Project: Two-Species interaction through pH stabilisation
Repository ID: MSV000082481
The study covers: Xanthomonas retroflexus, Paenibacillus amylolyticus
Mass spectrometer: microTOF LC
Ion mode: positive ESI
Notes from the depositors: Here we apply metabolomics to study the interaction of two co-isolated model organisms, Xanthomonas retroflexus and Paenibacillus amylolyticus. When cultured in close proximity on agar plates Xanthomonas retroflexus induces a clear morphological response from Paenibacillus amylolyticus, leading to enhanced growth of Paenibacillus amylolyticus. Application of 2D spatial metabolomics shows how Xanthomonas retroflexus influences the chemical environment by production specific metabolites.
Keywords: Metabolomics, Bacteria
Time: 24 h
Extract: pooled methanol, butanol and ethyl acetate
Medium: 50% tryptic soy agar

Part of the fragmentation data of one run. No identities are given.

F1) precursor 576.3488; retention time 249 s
data <- data.frame(mz = c(127.088, 155.084, 183.150, 211.146, 231.174, 240.160, 254.158, 283.168, 313.696, 317.201, 331.195, 331.699, 342.208, 342.711, 356.205, 356.704, 390.732, 391.235, 391.732, 404.730, 405.233, 405.727, 410.255, 411.251, 447.274, 447.778, 467.271, 564.324),
  intensity = c(131, 355, 299, 197, 297, 108, 201, 144, 200, 171, 252, 117, 569, 123, 373, 183, 954, 520, 210, 1000, 490, 142, 231, 97, 231, 96, 171, 134))

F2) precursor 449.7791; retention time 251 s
data <- data.frame(mz = c(112.089, 155.083, 169.109, 183.150, 197.106, 214.131, 217.137, 311.184, 413.228, 414.235, 430.258, 431.262, 441.222),
  intensity = c(146, 131, 152, 150, 136, 192, 106, 85, 323, 112, 1000, 240, 117))

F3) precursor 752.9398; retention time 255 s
data <- data.frame(mz = c(126.059, 167.119, 169.134, 183.151, 195.115, 197.130, 211.147, 263.141, 264.145, 296.198, 308.198, 360.194, 361.198, 362.200, 391.234, 409.245, 415.742, 421.285, 424.749, 459.262, 474.282, 523.293, 537.308, 620.347, 638.355, 639.361, 650.389, 751.438),
  intensity = c(16, 11, 11, 24, 20, 28, 38, 548, 87, 25, 44, 1000, 194, 32, 15, 39, 15, 16, 13, 12, 14, 12, 26, 13, 38, 15, 18, 31))

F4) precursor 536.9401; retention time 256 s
data <- data.frame(mz = c(120.082, 129.104, 136.078, 169.135, 195.114, 197.130, 209.097, 213.126, 217.135, 226.157, 227.160, 233.124, 240.137, 241.124, 245.132, 254.155, 258.148, 263.141, 264.145, 320.164, 326.175, 337.188, 355.196, 371.191, 376.172, 389.202, 390.212, 502.264),
  intensity = c(155, 341, 165, 271, 71, 121, 64, 81, 238, 488, 87, 67, 206, 115, 238, 62, 131, 1000, 168, 73, 129, 65, 76, 98, 93, 116, 73, 74))

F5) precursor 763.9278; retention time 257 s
data <- data.frame(mz = c(126.056, 169.134, 183.151, 195.115, 197.131, 211.146, 212.148, 213.130, 263.141, 264.144, 294.183, 308.199, 360.194, 361.198, 362.201, 382.175, 409.242, 421.277, 459.262, 478.275, 527.803, 528.301, 638.346, 658.870, 707.401, 707.898, 708.404, 751.437),
  intensity = c(44, 23, 130, 35, 23, 164, 17, 24, 525, 93, 22, 45, 1000, 232, 29, 39, 32, 19, 18, 23, 22, 28, 18, 22, 112, 127, 62, 19))

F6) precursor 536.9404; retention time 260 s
data <- data.frame(mz = c(120.082, 129.103, 136.076, 169.134, 181.124, 195.116, 197.130, 209.095, 213.126, 215.125, 217.135, 226.157, 227.158, 240.138, 241.126, 245.132, 258.149, 261.114, 263.142, 264.150, 326.174, 355.198, 358.152, 361.215, 371.187, 372.174, 376.174, 389.197),
  intensity = c(190, 334, 169, 189, 92, 69, 173, 77, 87, 99, 287, 591, 73, 237, 80, 290, 85, 74, 1000, 148, 163, 70, 68, 77, 179, 71, 74, 221))

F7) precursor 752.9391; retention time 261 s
data <- data.frame(mz = c(126.057, 169.134, 183.151, 195.115, 197.131, 211.147, 263.141, 264.145, 296.197, 308.199, 312.196, 360.194, 361.197, 362.199, 391.235, 397.246, 409.245, 421.282, 424.750, 459.259, 522.331, 537.307, 541.297, 620.339, 638.352, 639.353, 650.390, 751.436),
  intensity = c(15, 16, 22, 25, 21, 38, 542, 98, 26, 41, 16, 1000, 204, 23, 17, 11, 32, 11, 11, 13, 13, 19, 15, 14, 39, 15, 12, 23))

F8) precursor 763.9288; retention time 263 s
data <- data.frame(mz = c(115.089, 126.056, 183.150, 195.114, 197.131, 211.147, 212.145, 263.142, 264.146, 296.204, 308.200, 360.194, 361.197, 362.193, 382.176, 409.243, 459.258, 479.278, 527.805, 528.295, 528.814, 659.366, 707.399, 707.898, 708.400, 708.904),
  intensity = c(27, 24, 91, 34, 31, 105, 28, 438, 67, 26, 83, 1000, 197, 33, 80, 32, 32, 23, 28, 24, 23, 25, 117, 107, 72, 24))

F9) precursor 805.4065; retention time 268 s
data <- data.frame(mz = c(129.104, 166.087, 169.137, 197.129, 209.094, 217.137, 226.158, 240.135, 245.131, 263.141, 264.145, 326.173, 360.192, 389.194, 588.306, 633.319),
  intensity = c(126, 59, 82, 92, 76, 76, 198, 78, 61, 1000, 183, 85, 73, 147, 54, 51))

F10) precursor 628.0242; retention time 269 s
data <- data.frame(mz = c(136.077, 137.079, 147.046, 155.080, 169.134, 181.098, 183.153, 197.131, 199.107, 209.093, 211.145, 226.153, 230.110, 231.172, 241.087, 258.099, 264.136, 275.105, 280.167, 292.133, 293.132, 310.211, 326.172, 393.231, 421.172, 422.185, 510.803, 626.378),
  intensity = c(758, 74, 75, 80, 373, 519, 212, 306, 69, 101, 122, 69, 84, 306, 68, 95, 70, 221, 70, 1000, 206, 72, 103, 86, 300, 68, 108, 64))

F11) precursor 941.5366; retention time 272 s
data <- data.frame(mz = c(136.077, 169.135, 181.099, 183.150, 197.132, 211.145, 231.174, 258.111, 264.133, 265.125, 275.103, 292.131, 293.129, 310.211, 324.230, 326.175, 367.240, 404.145, 421.171, 422.172, 439.263, 441.308, 442.313, 615.867, 617.291, 618.295, 672.928, 730.386),
  intensity = c(369, 122, 236, 68, 133, 167, 182, 104, 64, 72, 123, 1000, 145, 109, 148, 95, 69, 81, 647, 162, 87, 302, 85, 126, 115, 67, 64, 90))

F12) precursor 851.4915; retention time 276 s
data <- data.frame(mz = c(169.135, 183.151, 197.130, 211.146, 231.172, 310.211, 324.230, 338.135, 339.139, 367.232, 409.209, 410.214, 437.204, 438.207, 441.308, 442.310, 461.271, 510.804, 517.812, 550.286, 551.288, 559.329, 607.306, 615.873, 616.372, 616.855, 630.841, 711.392),
  intensity = c(478, 217, 115, 284, 413, 57, 144, 540, 85, 57, 562, 118, 1000, 225, 263, 64, 80, 66, 87, 216, 71, 60, 88, 74, 64, 72, 72, 69))

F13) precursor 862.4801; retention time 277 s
data <- data.frame(mz = c(169.134, 183.150, 197.129, 211.146, 231.173, 324.228, 338.136, 339.140, 409.209, 437.204, 438.206, 441.308, 500.288, 500.955, 550.284, 595.328, 649.814, 650.319, 651.866, 740.888, 741.391, 741.932, 742.446, 754.886, 755.390, 812.450, 812.948, 862.491),
  intensity = c(528, 188, 160, 170, 346, 108, 433, 72, 365, 529, 119, 130, 167, 125, 143, 75, 170, 155, 98, 139, 101, 84, 85, 168, 124, 91, 71, 1000))

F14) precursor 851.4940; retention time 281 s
data <- data.frame(mz = c(169.136, 183.150, 197.130, 211.147, 231.174, 232.176, 310.211, 324.232, 338.138, 339.141, 409.211, 410.219, 437.205, 438.209, 441.309, 442.313, 461.273, 496.807, 503.816, 510.808, 517.814, 522.295, 550.292, 551.294, 607.310, 615.878, 616.853, 631.347),
  intensity = c(446, 166, 102, 238, 400, 53, 64, 142, 463, 81, 615, 112, 1000, 187, 268, 63, 70, 56, 51, 53, 68, 75, 222, 67, 81, 53, 67, 53))

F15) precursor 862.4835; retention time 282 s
data <- data.frame(mz = c(169.134, 183.153, 197.130, 211.148, 231.174, 324.232, 338.139, 339.139, 409.212, 410.222, 437.208, 438.210, 441.305, 461.272, 463.291, 500.288, 550.284, 551.290, 607.320, 615.877, 649.829, 650.323, 651.876, 741.950, 742.451, 812.455, 812.959, 862.496),
  intensity = c(319, 129, 105, 177, 293, 125, 349, 59, 261, 84, 474, 142, 160, 70, 73, 68, 120, 72, 76, 64, 70, 59, 57, 98, 83, 85, 86, 1000))

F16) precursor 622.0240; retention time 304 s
data <- data.frame(mz = c(189.088, 245.940, 267.950, 269.942, 287.948, 289.947, 290.931, 292.927, 309.957, 311.954, 329.959, 331.958, 349.971, 354.936, 373.968, 393.973, 395.972, 413.978, 415.970, 455.990, 475.989, 477.988, 478.987, 540.007, 541.006, 558.016, 622.029),
  intensity = c(15, 14, 17, 18, 19, 30, 17, 12, 11, 13, 21, 30, 16, 12, 12, 40, 13, 27, 17, 23, 32, 79, 11, 137, 18, 51, 1000))

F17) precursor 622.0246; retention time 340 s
data <- data.frame(mz = c(229.924, 245.935, 274.938, 287.952, 288.938, 289.949, 290.935, 291.940, 309.956, 311.953, 331.957, 333.948, 351.964, 352.949, 353.958, 393.973, 395.964, 413.981, 415.975, 455.991, 457.981, 475.996, 477.989, 478.985, 540.006, 541.010, 558.017, 622.031),
  intensity = c(12, 19, 19, 15, 12, 23, 16, 13, 15, 12, 37, 12, 17, 17, 14, 52, 12, 27, 24, 34, 16, 39, 66, 13, 202, 21, 75, 1000))

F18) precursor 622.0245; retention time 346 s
data <- data.frame(mz = c(204.976, 269.941, 274.941, 287.953, 289.944, 290.927, 329.959, 331.958, 333.946, 349.969, 351.961, 393.970, 395.969, 413.975, 415.970, 455.988, 457.981, 475.990, 476.996, 477.987, 540.005, 541.007, 558.018, 622.029),
  intensity = c(17, 18, 14, 13, 17, 15, 13, 31, 12, 14, 17, 51, 12, 43, 24, 27, 13, 41, 12, 60, 159, 16, 40, 1000))

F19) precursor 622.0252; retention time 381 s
data <- data.frame(mz = c(267.950, 289.947, 291.940, 329.965, 331.955, 333.952, 351.964, 353.959, 373.973, 393.977, 413.976, 415.974, 455.985, 475.990, 477.988, 478.975, 540.007, 541.011, 558.022, 622.029),
  intensity = c(19, 22, 16, 13, 35, 15, 22, 17, 17, 41, 28, 27, 32, 45, 83, 14, 178, 21, 57, 1000))

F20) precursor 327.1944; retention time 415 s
data <- data.frame(mz = c(105.035, 145.033, 152.065, 153.068, 165.071, 166.078, 167.087, 168.090, 176.063, 177.072, 178.079, 179.085, 180.089, 194.073, 195.083, 196.085, 205.075, 206.079, 223.078, 224.082, 225.080, 233.062, 234.066, 251.073),
  intensity = c(41, 34, 129, 18, 149, 79, 1000, 100, 36, 379, 426, 233, 38, 98, 878, 103, 174, 17, 836, 157, 23, 108, 31, 93))

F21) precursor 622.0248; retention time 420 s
data <- data.frame(mz = c(247.935, 269.940, 274.931, 311.948, 331.957, 349.969, 351.962, 352.941, 393.969, 395.965, 413.976, 415.976, 455.986, 475.994, 477.987, 478.992, 540.008, 541.002, 558.020, 622.030),
  intensity = c(13, 18, 15, 15, 20, 19, 24, 15, 66, 16, 24, 21, 31, 25, 73, 15, 157, 21, 51, 1000))

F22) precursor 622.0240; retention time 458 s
data <- data.frame(mz = c(227.931, 247.936, 267.944, 269.943, 287.950, 289.944, 309.949, 329.960, 331.958, 333.951, 349.965, 351.960, 373.969, 393.970, 413.976, 415.977, 455.989, 475.988, 477.988, 540.005, 541.010, 558.014, 622.028),
  intensity = c(14, 12, 13, 27, 14, 22, 18, 16, 39, 12, 16, 24, 15, 43, 34, 22, 29, 61, 64, 178, 19, 47, 1000))

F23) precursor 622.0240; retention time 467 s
data <- data.frame(mz = c(269.940, 274.932, 289.943, 291.946, 309.958, 329.963, 331.957, 351.961, 393.972, 413.975, 415.975, 455.987, 475.996, 477.990, 540.009, 541.015, 558.016, 622.030),
  intensity = c(24, 15, 23, 22, 20, 22, 23, 28, 50, 24, 26, 42, 40, 74, 176, 20, 56, 1000))

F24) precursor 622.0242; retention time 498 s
data <- data.frame(mz = c(287.945, 289.941, 331.960, 333.951, 351.959, 393.974, 413.978, 415.976, 455.989, 475.996, 477.989, 540.009, 558.018, 619.437, 622.031),
  intensity = c(18, 19, 21, 27, 25, 40, 40, 27, 33, 51, 55, 149, 62, 19, 1000))

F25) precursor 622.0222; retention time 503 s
data <- data.frame(mz = c(269.943, 287.946, 289.949, 290.934, 309.957, 329.955, 331.958, 351.965, 393.972, 413.978, 415.974, 455.989, 475.997, 477.990, 540.007, 541.004, 558.015, 622.030),
  intensity = c(18, 18, 28, 21, 22, 22, 21, 20, 58, 29, 36, 39, 40, 53, 151, 22, 49, 1000))

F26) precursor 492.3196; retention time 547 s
data <- data.frame(mz = c(251.048, 252.053, 307.110, 308.116, 363.172, 364.179, 365.178, 419.233),
  intensity = c(425, 89, 620, 124, 1000, 317, 51, 116))

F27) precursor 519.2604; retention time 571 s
data <- data.frame(mz = c(243.138, 244.142, 307.113, 363.174, 364.181, 463.250),
  intensity = c(1000, 351, 182, 195, 123, 102))

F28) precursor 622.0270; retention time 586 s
data <- data.frame(mz = c(267.944, 289.947, 331.954, 351.965, 377.183, 393.975, 413.980, 415.977, 455.990, 475.998, 477.992, 540.008, 541.004, 558.016, 618.465, 622.031),
  intensity = c(18, 24, 19, 18, 20, 45, 41, 37, 31, 36, 47, 188, 31, 51, 24, 1000))

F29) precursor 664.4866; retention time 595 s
data <- data.frame(mz = c(207.212, 225.217, 268.263, 299.260, 523.471, 524.475, 525.478),
  intensity = c(45, 46, 165, 117, 1000, 398, 55))

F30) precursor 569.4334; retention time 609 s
data <- data.frame(mz = c(116.017, 157.103, 158.103, 163.113, 203.145, 209.100, 219.176, 220.179, 222.105, 236.120, 249.129, 250.140, 251.146, 252.144, 292.182, 306.201, 307.207, 308.211, 347.179, 363.271, 364.273, 365.280, 445.197, 513.377, 514.383, 567.370, 569.436),
  intensity = c(37, 256, 47, 42, 32, 20, 301, 46, 21, 37, 28, 22, 170, 31, 21, 29, 322, 59, 27, 1000, 262, 39, 69, 69, 35, 59, 614))

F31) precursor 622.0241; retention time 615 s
data <- data.frame(mz = c(125.990, 245.940, 269.939, 274.937, 287.950, 289.948, 290.931, 291.939, 309.951, 329.963, 331.958, 351.962, 353.959, 371.972, 373.962, 393.972, 402.250, 411.981, 413.975, 415.972, 455.986, 457.981, 475.993, 477.987, 540.006, 541.005, 558.016, 622.028),
  intensity = c(10, 12, 20, 10, 17, 17, 17, 11, 10, 13, 32, 22, 12, 10, 10, 57, 18, 13, 30, 25, 37, 14, 35, 76, 173, 15, 57, 1000))

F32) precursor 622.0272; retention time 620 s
data <- data.frame(mz = c(125.994, 219.175, 269.943, 287.948, 289.949, 290.929, 309.954, 331.956, 333.951, 349.968, 351.965, 353.955, 393.972, 413.976, 415.975, 455.984, 457.985, 475.996, 477.989, 540.006, 541.011, 558.017, 585.434, 622.030),
  intensity = c(21, 12, 12, 16, 14, 15, 12, 38, 11, 11, 34, 11, 61, 25, 29, 30, 11, 38, 62, 156, 20, 53, 17, 1000))

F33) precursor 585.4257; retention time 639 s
data <- data.frame(mz = c(173.096, 203.145, 219.174, 220.181, 249.129, 267.138, 305.191, 306.197, 323.202, 363.270, 379.268, 452.234, 508.306, 511.358, 512.363, 529.365, 585.429),
  intensity = c(66, 55, 1000, 101, 95, 102, 233, 72, 144, 96, 165, 61, 55, 59, 53, 88, 714))

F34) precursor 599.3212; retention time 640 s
data <- data.frame(mz = c(599.326),
  intensity = c(1000))

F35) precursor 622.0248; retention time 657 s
data <- data.frame(mz = c(311.955, 331.955, 337.100, 351.962, 373.962, 391.972, 393.166, 393.973, 413.976, 415.976, 449.226, 450.224, 455.990, 475.997, 477.987, 505.282, 506.288, 540.004, 541.009, 558.016, 583.329, 619.399, 622.029),
  intensity = c(21, 32, 21, 32, 19, 23, 39, 51, 32, 33, 72, 37, 26, 49, 72, 50, 18, 238, 30, 46, 67, 19, 1000))

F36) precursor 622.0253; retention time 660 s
data <- data.frame(mz = c(274.936, 291.939, 331.953, 351.962, 393.975, 413.975, 415.972, 449.222, 455.200, 455.989, 475.997, 477.984, 505.286, 511.264, 521.281, 540.007, 541.003, 558.017, 577.347, 583.333, 622.028),
  intensity = c(26, 25, 36, 33, 48, 44, 29, 57, 36, 31, 47, 76, 31, 54, 29, 131, 25, 64, 24, 47, 1000))

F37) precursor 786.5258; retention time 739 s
data <- data.frame(mz = c(123.091, 124.088, 125.086, 383.142, 439.203, 495.263, 496.270, 551.328, 552.334, 553.325, 607.391, 608.395, 609.403, 663.456, 664.457),
  intensity = c(195, 1000, 133, 47, 106, 430, 114, 384, 113, 30, 280, 96, 31, 60, 34))

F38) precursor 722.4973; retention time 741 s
data <- data.frame(mz = c(383.140, 439.204, 440.204, 495.264, 496.267, 497.269, 551.327, 552.331, 553.335, 607.392, 608.393, 609.400, 663.455, 664.453, 685.434, 686.436),
  intensity = c(144, 367, 89, 1000, 292, 73, 949, 354, 56, 547, 210, 53, 133, 84, 546, 102))

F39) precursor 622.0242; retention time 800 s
data <- data.frame(mz = c(125.993, 267.944, 269.943, 274.932, 287.953, 289.945, 290.928, 291.939, 309.956, 311.951, 329.959, 331.955, 333.956, 349.965, 351.963, 373.967, 391.978, 393.972, 413.975, 415.970, 455.988, 457.979, 475.996, 477.987, 540.006, 541.012, 558.017, 622.029),
  intensity = c(14, 12, 16, 14, 14, 27, 15, 14, 11, 15, 11, 44, 15, 12, 21, 13, 14, 43, 31, 19, 41, 18, 35, 52, 141, 18, 53, 1000))

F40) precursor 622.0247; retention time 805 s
data <- data.frame(mz = c(227.930, 245.945, 246.924, 247.936, 267.944, 274.935, 289.946, 290.931, 291.940, 309.953, 311.951, 329.959, 331.956, 349.966, 351.963, 353.958, 373.957, 393.970, 413.976, 415.969, 455.986, 457.983, 475.993, 477.987, 540.005, 541.004, 558.014, 622.028),
  intensity = c(10, 11, 11, 15, 14, 12, 26, 11, 12, 10, 12, 15, 22, 10, 24, 13, 16, 56, 38, 26, 38, 12, 50, 66, 165, 24, 46, 1000))

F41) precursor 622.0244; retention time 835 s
data <- data.frame(mz = c(125.994, 186.967, 245.939, 247.937, 269.940, 289.947, 290.934, 291.940, 292.925, 311.955, 329.959, 331.957, 351.962, 353.962, 373.966, 393.972, 395.974, 413.974, 415.973, 455.985, 457.981, 475.993, 477.988, 478.985, 540.005, 541.010, 558.016, 622.030),
  intensity = c(13, 13, 9, 9, 21, 27, 13, 10, 9, 11, 13, 30, 19, 14, 11, 45, 12, 24, 29, 27, 11, 47, 79, 9, 159, 18, 54, 1000))

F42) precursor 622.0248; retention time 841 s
data <- data.frame(mz = c(204.971, 269.939, 287.947, 289.945, 290.935, 291.937, 311.945, 329.959, 331.952, 333.947, 351.961, 353.948, 373.964, 391.970, 393.969, 411.974, 413.973, 415.968, 455.982, 457.979, 475.988, 477.982, 478.973, 540.003, 541.006, 558.013, 559.014, 622.025),
  intensity = c(12, 10, 9, 21, 15, 10, 13, 14, 29, 14, 20, 11, 14, 9, 44, 10, 31, 21, 44, 16, 46, 74, 10, 151, 19, 48, 10, 1000))
